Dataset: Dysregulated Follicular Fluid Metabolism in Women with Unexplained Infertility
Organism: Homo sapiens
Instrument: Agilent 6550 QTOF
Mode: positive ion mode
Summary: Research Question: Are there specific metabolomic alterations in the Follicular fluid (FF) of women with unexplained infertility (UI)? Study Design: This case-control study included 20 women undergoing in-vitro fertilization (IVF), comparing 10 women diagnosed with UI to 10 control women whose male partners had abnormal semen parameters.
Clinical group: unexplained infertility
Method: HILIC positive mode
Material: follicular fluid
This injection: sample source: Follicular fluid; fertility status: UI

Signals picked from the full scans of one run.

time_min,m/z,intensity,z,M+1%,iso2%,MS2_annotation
0.92,326.375,2.5e4,-,-,-,
0.99,663.450,4.1e5,1,42,8,
0.99,540.532,3.0e5,-,-,-,C34H70NO3+
0.99,512.501,2.3e5,-,-,-,C32H66NO3+
0.99,304.297,1.6e5,1,21,-,C21H38N+
0.99,685.431,1.2e5,1,41,-,
0.99,413.263,9.7e4,1,24,-,
0.99,332.329,5.8e4,-,-,-,
0.99,537.391,4.0e4,-,-,-,
0.99,707.486,2.6e4,1,55,-,
0.99,301.139,2.1e4,-,-,-,
0.99,721.504,1.3e4,-,-,-,
0.99,284.329,1.3e4,-,-,-,
0.99,764.534,1.1e4,-,-,-,
0.99,368.421,1.1e4,-,-,-,
1.04,338.339,2.5e5,1,20,-,
1.04,599.387,2.3e5,1,30,-,
1.04,315.229,8.7e4,-,-,-,
1.04,590.422,3.6e4,-,-,-,
1.04,634.448,3.5e4,-,-,-,
1.04,678.474,3.5e4,-,-,-,
1.04,722.501,3.1e4,1,39,-,
1.04,546.396,3.0e4,-,-,-,
1.04,440.406,2.9e4,-,-,-,
1.04,607.261,2.6e4,-,-,-,
1.04,512.412,2.6e4,1,34,-,
1.04,556.437,2.3e4,-,-,-,
1.04,468.385,2.3e4,-,-,-,
1.04,766.526,2.2e4,-,-,-,
1.04,600.463,2.2e4,-,-,-,
1.04,526.427,2.1e4,1,33,-,
1.04,570.453,2.0e4,1,34,-,
1.04,341.264,1.7e4,-,-,-,
1.04,482.401,1.7e4,1,31,-,
1.04,614.479,1.7e4,1,31,-,
1.04,644.489,1.7e4,-,-,-,
1.04,424.360,1.6e4,-,-,-,
1.04,429.314,1.4e4,-,-,-,
1.04,540.442,1.3e4,-,-,-,
1.04,496.417,1.3e4,-,-,-,
